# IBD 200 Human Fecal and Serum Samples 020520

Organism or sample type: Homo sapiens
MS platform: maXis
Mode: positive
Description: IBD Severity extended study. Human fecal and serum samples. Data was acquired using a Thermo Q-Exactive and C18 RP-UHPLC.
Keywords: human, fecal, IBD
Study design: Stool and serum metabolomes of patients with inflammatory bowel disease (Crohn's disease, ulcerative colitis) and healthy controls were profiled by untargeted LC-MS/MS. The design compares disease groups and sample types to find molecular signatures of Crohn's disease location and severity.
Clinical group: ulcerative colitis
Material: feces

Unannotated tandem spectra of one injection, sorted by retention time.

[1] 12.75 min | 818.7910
158.962 13
200.950 9
216.922 26
218.922 15
226.950 100
237.112 9
294.933 11
352.902 12
362.923 9
369.204 8
389.338 8
410.858 16
420.888 12
430.920 12

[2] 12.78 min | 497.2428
83.060 7
90.976 100
123.042 24
158.962 89
165.049 8
177.088 10
179.065 13
181.086 11
195.064 7
195.098 9
226.951 57
237.105 11
251.127 6
273.071 10

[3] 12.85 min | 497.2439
90.976 75
121.061 8
123.040 28
137.054 6
158.963 100
177.089 9
179.068 12
193.081 15
209.075 10
226.950 60
237.108 19
253.102 7
293.135 7
495.258 9

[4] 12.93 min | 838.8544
80.948 10
123.040 7
137.054 8
158.963 12
200.955 15
216.920 26
226.952 100
352.896 13
362.925 66
420.876 7
430.913 58
431.915 7
441.212 9
498.898 12

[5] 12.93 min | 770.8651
90.976 6
132.984 6
137.056 11
158.964 13
200.954 16
216.919 14
226.950 100
242.946 6
251.127 5
281.129 5
293.136 6
362.926 44
430.913 17
504.865 5

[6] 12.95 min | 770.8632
123.041 8
153.051 7
158.963 13
181.080 5
200.953 11
216.919 7
226.950 100
237.106 6
294.938 6
362.926 31
407.241 6
430.914 25
767.654 7
768.717 7

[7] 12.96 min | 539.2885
123.042 17
132.985 12
137.055 8
200.952 100
207.095 7
226.952 8
235.096 12
249.102 7
256.259 19
277.137 8
279.154 9
295.155 8
351.176 8
537.257 9

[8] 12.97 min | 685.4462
90.976 3
123.041 7
158.964 7
179.068 3
200.951 3
216.924 19
218.924 9
226.950 22
237.112 3
294.940 3
352.899 6
683.547 3
683.632 7
685.438 100

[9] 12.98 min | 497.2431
83.059 7
90.975 66
123.040 29
158.963 100
159.971 6
179.064 6
181.083 8
197.078 5
223.091 8
226.949 39
237.104 9
307.158 6
311.142 5
495.256 6

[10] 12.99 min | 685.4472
80.947 14
90.974 16
103.011 12
123.040 19
158.964 16
181.081 13
200.950 17
209.074 13
216.923 100
218.917 31
226.951 96
294.936 14
311.143 13
683.625 29

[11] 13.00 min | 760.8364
200.950 14
216.923 28
218.924 20
226.950 100
235.131 5
294.930 8
352.895 22
354.894 7
362.922 11
420.884 27
422.882 6
430.909 12
488.873 8
757.667 10

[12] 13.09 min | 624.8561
158.962 8
197.078 3
200.952 4
216.921 12
226.951 20
352.900 3
393.967 3
415.975 3
475.991 3
477.987 3
540.006 11
558.016 4
622.029 100
623.033 17

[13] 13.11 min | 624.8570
123.042 3
158.963 6
200.951 5
205.086 3
216.923 6
226.950 20
393.973 3
475.999 2
477.985 3
540.007 13
541.008 3
558.015 3
622.030 100
623.028 10

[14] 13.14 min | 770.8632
90.975 5
158.961 8
200.953 4
226.951 100
227.956 4
294.934 6
362.927 48
363.928 6
368.883 2
430.914 26
431.917 2
498.896 5
566.883 5
608.870 2

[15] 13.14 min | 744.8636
83.060 19
137.061 6
158.961 6
200.951 100
201.959 5
216.925 6
226.950 26
336.927 82
337.933 8
362.920 7
404.913 37
430.910 4
472.902 24
540.888 7

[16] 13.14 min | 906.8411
158.963 7
200.951 9
226.952 100
294.937 20
362.926 92
363.928 11
430.913 95
431.919 16
498.899 33
566.890 29
567.889 8
634.880 8
702.857 15
770.844 8

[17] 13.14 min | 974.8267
158.965 16
200.951 8
216.919 12
226.951 100
227.952 8
294.938 18
362.929 57
430.913 91
431.918 15
498.896 44
566.888 58
634.873 29
702.858 36
770.849 13

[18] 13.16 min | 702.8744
90.975 7
158.963 19
200.951 4
226.950 100
227.953 3
294.936 5
362.926 22
430.915 10

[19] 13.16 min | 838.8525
90.976 5
158.963 10
226.950 100
227.952 5
294.941 19
336.925 5
362.925 84
430.913 76
431.915 4
432.927 3
498.899 21
499.901 4
566.890 11
634.879 3

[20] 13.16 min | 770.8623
90.975 3
158.963 12
200.953 5
226.951 100
227.954 6
228.954 3
294.939 6
362.925 40
363.927 3
430.912 25
431.916 3
432.917 2
498.895 4
566.892 4

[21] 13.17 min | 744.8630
200.951 36
226.951 40
336.928 93
337.930 12
362.929 6
404.913 76
405.917 6
430.919 10
472.902 100
473.904 5
476.942 5
540.886 33
541.888 10
608.875 19

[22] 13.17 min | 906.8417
90.976 5
158.963 14
200.951 4
226.950 71
294.938 13
336.929 4
362.926 64
363.930 5
430.913 100
431.915 11
498.898 29
566.887 21
634.880 15
702.864 7

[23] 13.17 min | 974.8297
90.977 8
158.963 6
226.950 48
227.952 5
336.927 9
362.924 46
430.912 100
431.912 6
472.905 4
498.897 35
566.883 33
634.876 20
702.871 10
838.838 4

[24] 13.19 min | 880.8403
90.977 9
158.963 17
200.951 64
226.950 82
336.928 85
362.923 17
404.913 100
472.900 95
473.899 17
514.883 8
540.891 72
582.883 8
608.873 30
676.867 8

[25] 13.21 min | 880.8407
90.976 8
158.965 9
200.950 46
226.949 55
336.926 100
362.927 9
404.915 63
430.915 7
472.902 70
473.911 7
540.889 48
582.877 7
608.875 28
854.831 6

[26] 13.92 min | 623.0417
289.943 5
331.954 10
351.959 6
353.952 6
393.970 15
413.973 9
415.974 9
455.985 14
457.984 6
475.993 18
477.988 38
540.006 100
541.009 13
558.017 33

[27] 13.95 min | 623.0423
289.944 5
331.953 6
351.956 6
393.969 19
413.975 11
415.972 8
455.988 18
457.983 6
475.995 18
477.988 37
540.006 100
541.009 11
558.016 32
